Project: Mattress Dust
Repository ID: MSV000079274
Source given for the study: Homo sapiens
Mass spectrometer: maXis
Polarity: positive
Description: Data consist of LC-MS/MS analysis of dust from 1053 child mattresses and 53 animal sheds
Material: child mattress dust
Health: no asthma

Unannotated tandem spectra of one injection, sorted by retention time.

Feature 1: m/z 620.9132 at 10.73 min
133.087,6 166.089,4 177.111,5 188.106,4 221.138,5 421.240,4 441.358,20 442.357,8 613.342,5 620.912,100

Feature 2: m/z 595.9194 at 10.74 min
133.087,43 144.077,100 166.089,29 177.112,31 210.116,31 441.351,28

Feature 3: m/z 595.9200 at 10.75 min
133.087,98 144.077,54 166.090,78 177.112,100 188.102,38 221.137,48 333.189,70 499.342,34

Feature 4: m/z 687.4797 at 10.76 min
171.109,3 335.219,11 391.251,4 441.349,3 485.386,3 685.473,4 687.479,100

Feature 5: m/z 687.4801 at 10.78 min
125.098,4 171.108,4 227.130,14 335.219,8 391.240,5 397.222,9 398.225,4 415.225,6 483.367,9 484.369,4 485.376,4 653.450,5 687.480,100

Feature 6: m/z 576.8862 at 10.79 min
133.088,11 144.079,9 166.093,8 333.185,7 377.213,6 421.241,7 441.357,6 576.885,100

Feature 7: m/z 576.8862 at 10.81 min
133.087,12 144.076,8 166.092,6 177.113,6 221.143,6 576.886,100

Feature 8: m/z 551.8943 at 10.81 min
133.087,100 144.075,44 166.092,37 177.115,81 485.351,37 525.293,38

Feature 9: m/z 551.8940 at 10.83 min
102.066,38 133.087,88 144.078,100 166.090,49 177.112,76 188.103,62 333.181,41 375.204,34 421.238,39 465.271,29 513.376,31 525.290,38

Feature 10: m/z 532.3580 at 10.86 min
115.966,5 133.084,6 144.078,6 166.086,5 177.113,5 221.135,5 525.285,6 530.409,5 532.358,100

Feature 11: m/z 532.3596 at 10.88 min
144.078,7 177.113,5 377.215,9 525.296,7 529.410,6 532.357,100

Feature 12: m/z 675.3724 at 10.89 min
555.422,5 673.494,10 675.372,100
